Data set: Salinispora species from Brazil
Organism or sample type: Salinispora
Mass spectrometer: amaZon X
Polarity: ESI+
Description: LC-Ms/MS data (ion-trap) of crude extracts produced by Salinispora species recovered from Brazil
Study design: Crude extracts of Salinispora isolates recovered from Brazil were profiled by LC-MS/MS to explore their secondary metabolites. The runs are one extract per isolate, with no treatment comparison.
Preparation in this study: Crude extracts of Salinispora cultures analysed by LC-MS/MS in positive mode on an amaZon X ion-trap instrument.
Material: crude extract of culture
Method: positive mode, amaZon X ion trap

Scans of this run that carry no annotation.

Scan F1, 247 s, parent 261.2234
m/z:
225.055,228.210,206.025,243.038,242.098
int:
999,711,370,339,337

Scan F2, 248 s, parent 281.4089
m/z:
221.107,262.929,202.991,206.086,235.960,218.148,217.017
int:
999,801,789,431,291,281,73

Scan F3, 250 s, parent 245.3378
m/z:
227.897,226.145
int:
999,274

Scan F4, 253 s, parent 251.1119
m/z:
222.993,206.149,207.180,205.054,233.117,232.117,222.083
int:
999,420,420,358,304,193,129

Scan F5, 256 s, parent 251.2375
m/z:
207.085,223.035,206.020,234.111,223.199
int:
999,416,119,57,47

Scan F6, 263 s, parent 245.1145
m/z:
227.007
int:
999

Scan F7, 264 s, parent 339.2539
m/z:
321.299,303.231,304.258,206.958,268.232,230.089,233.141,275.117,262.148,219.179,249.148,284.961,225.117,212.086,223.117,282.161,294.966,323.116,226.275,279.243,208.053,298.273,295.162,204.836,302.958,244.833,321.990
int:
999,647,367,342,271,196,165,165,106,79,73,64,64,62,59,51,43,43,39,36,34,28,26,20,18,15,12

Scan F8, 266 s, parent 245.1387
m/z:
227.066,217.086
int:
999,94

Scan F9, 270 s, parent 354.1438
m/z:
221.945,203.983,204.951,310.033,330.306,222.957,202.952,318.169,331.348,335.131,335.961,235.242,337.299,329.241,322.981,221.053,227.054,292.023,336.994,313.273,232.862,266.055,263.054,202.023,265.054,333.835,259.930
int:
999,162,120,65,62,62,60,51,46,41,29,29,28,28,27,24,19,17,16,15,15,14,13,13,13,12,11

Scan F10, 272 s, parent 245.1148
m/z:
203.899,227.111
int:
999,149

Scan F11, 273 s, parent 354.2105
m/z:
221.965,203.952,330.247,310.004,204.921,256.055,222.967,318.035,318.303,226.054,222.142,335.186,279.075,204.095,324.117,335.989,278.086,205.929,235.054,322.962,351.992,236.995,235.898,237.162,311.048,202.974,224.853
int:
999,216,104,70,70,38,34,34,32,28,25,24,23,19,18,17,17,16,14,14,14,13,13,13,11,10,10

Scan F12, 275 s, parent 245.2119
m/z:
227.085,201.011
int:
999,112

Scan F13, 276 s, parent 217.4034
m/z:
203.930
int:
999

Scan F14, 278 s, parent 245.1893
m/z:
227.116
int:
999

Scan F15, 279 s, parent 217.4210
m/z:
200.770,204.024,204.959
int:
999,669,253

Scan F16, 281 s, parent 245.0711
m/z:
227.085
int:
999

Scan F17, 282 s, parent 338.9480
m/z:
319.972,303.305,321.313,206.975,289.992,300.021,295.176,322.262,207.961,293.148,282.172,268.288,212.983,209.096,241.287,239.994,306.053,205.253,251.093,226.087,205.012,249.023,320.210,246.898,201.836,320.380,275.033,254.258,212.153,318.117,231.211,250.022,294.116,310.365,271.211
int:
999,499,477,194,100,89,88,80,79,73,71,62,59,55,52,51,50,49,48,40,39,29,28,26,22,22,22,20,20,19,16,14,13,12,12

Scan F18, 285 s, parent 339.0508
m/z:
321.311,320.032,303.315,206.960,207.223,240.186,290.014,275.028,320.208,246.898,304.244,203.986,254.232,219.239,212.163,277.992,204.822,223.179,260.115,295.023,249.929,301.993,206.179,234.044,308.023,260.898,201.805,279.148,310.024,210.957,204.987,302.225,211.861,291.897,235.086,237.210
int:
999,924,919,269,251,243,203,169,162,148,132,118,103,102,100,98,90,72,70,67,66,63,61,56,56,49,48,44,33,31,30,24,21,18,18,18

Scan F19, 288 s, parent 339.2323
m/z:
303.284,321.315,295.025,304.276,247.164,206.881,275.037,322.117,282.273,336.960,309.024,207.929,250.054,220.930,207.038,212.179,221.214,211.117,279.086,232.053,246.273,254.304,251.004,204.991,289.991,236.179,296.085,268.242,252.056,233.273,217.929,239.930,234.992,318.054,226.117
int:
999,639,285,257,215,197,128,108,100,71,68,65,53,51,51,50,48,40,40,40,37,34,33,32,31,28,28,27,27,26,25,24,22,13,10

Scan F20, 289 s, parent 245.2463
m/z:
203.960,227.067
int:
999,483

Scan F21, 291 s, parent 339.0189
m/z:
321.285,320.024,303.304,207.008,251.199,254.237,208.092,295.142,320.301,285.148,290.121,275.043,205.122,204.835,212.840,304.251,250.023,283.899,264.990,233.149,289.899,206.049,202.054,291.054,282.273,236.960,268.116,210.960,272.992,302.148,317.898,322.326,235.148,216.927,207.194,248.208
int:
999,838,599,316,141,138,110,104,96,79,77,74,64,60,60,58,57,46,43,42,40,38,37,34,30,30,29,28,28,28,25,25,21,17,15,14

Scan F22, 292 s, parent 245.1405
m/z:
221.022,227.031
int:
999,114

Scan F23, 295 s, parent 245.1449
m/z:
226.049,227.052,221.923
int:
999,336,88

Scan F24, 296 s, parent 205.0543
m/z:
204.949
int:
999

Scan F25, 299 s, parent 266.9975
m/z:
203.036,209.897,226.866,221.023
int:
999,86,63,51

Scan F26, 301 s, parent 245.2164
m/z:
227.172,220.992,226.804,217.075
int:
999,782,558,248

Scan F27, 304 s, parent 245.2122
m/z:
226.870,227.115
int:
999,474

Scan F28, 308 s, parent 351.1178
m/z:
332.031,321.051,273.912,274.944,275.974,286.944,304.055,320.007,200.028,262.054,299.211,314.993,309.929,276.960,278.994,259.074,274.090,289.942,220.926,258.044,217.035,281.242,200.992,268.086,332.208,322.024,218.023,226.930,242.992,203.021,204.867,206.773,233.859,248.992,305.106,296.961
int:
999,768,569,557,551,428,360,338,327,299,283,221,213,212,198,193,193,187,159,157,152,141,139,132,130,122,121,119,117,115,112,104,94,86,84,80

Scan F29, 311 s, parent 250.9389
m/z:
237.117,222.872,203.906,223.069,232.022,237.742
int:
999,917,557,520,391,342

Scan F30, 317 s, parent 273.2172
m/z:
254.273,255.242,251.898,213.021,256.923
int:
999,504,367,131,58

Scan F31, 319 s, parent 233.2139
m/z:
214.054
int:
999

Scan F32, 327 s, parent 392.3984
m/z:
356.003,318.930,279.148,357.027,372.398,302.086,375.054,361.027,298.961,221.117,293.898,319.898,282.960,245.242,344.055,211.055,344.992,387.711,362.055,276.022,356.106,200.896,263.857,354.899,280.208,357.160,286.961,256.052,206.895,205.864,293.020,346.146,264.014,374.110,365.204,312.886
int:
999,767,681,678,400,397,392,377,345,333,310,286,280,264,215,209,208,175,155,149,123,122,106,104,97,89,86,82,69,51,50,44,38,36,32,15

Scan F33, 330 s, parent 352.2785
m/z:
329.280,221.918,328.987,301.086,277.992,260.992,245.260,316.023,330.228,231.179,306.086,329.964,204.835,322.058,219.929,334.053,251.023,201.803,325.026,222.039,330.865,291.897,236.017
int:
999,786,442,253,216,204,196,195,189,187,186,171,164,153,130,110,91,89,87,50,48,31,24

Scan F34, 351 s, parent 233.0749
m/z:
207.054
int:
999

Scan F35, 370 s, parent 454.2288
m/z:
380.117,435.959,357.034,264.992,318.055,410.054,418.108,434.523,408.993,286.960,415.978,298.046,439.431,429.148,326.054,248.972,386.024,280.085,360.117,413.054,240.929,261.898,338.400,304.992,398.180,251.960,362.991,316.949,320.055,364.179,347.991,382.055,247.929,244.960,436.158,236.022
int:
999,882,768,698,677,653,623,591,553,546,536,497,496,450,445,411,392,372,352,315,310,298,295,279,265,232,225,220,215,215,194,187,183,177,141,141

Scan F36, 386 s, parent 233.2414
m/z:
215.867
int:
999

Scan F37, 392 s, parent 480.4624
m/z:
333.072,311.915,443.984,349.973,288.898,442.014,294.117,303.992,445.141,443.078,296.898,432.057,287.024,460.148,331.092,286.117,367.995,408.867,434.171,462.247,248.843,256.930,416.961,421.086,320.336,325.116,461.985,406.080,313.038,395.180,341.669,313.337,420.336,411.835,335.117,251.929
int:
999,472,406,373,331,308,305,280,272,264,249,241,239,228,227,225,225,176,175,174,173,173,169,162,160,158,151,149,139,132,128,126,120,117,115,111

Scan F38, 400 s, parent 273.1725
m/z:
244.117
int:
999

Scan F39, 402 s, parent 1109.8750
m/z:
790.213,1008.837,770.868,1009.809,1008.023,849.868,647.927,619.642,384.111
int:
999,771,638,576,190,165,109,44,38

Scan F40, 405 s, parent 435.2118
m/z:
317.190,215.035,304.935,333.015,288.964,399.010,216.914,261.052,304.080,417.101,332.023,276.117,202.961,259.003,246.984,271.023,416.242,330.961,219.959,229.054,240.961,227.021,279.027,286.930,391.318,391.153,200.147,335.052,232.989,304.256,224.959,352.333,351.079,418.115,330.085
int:
999,430,261,176,168,159,152,152,135,130,107,94,90,79,71,57,55,53,52,43,39,38,37,36,28,28,27,21,19,16,15,13,13,13,12
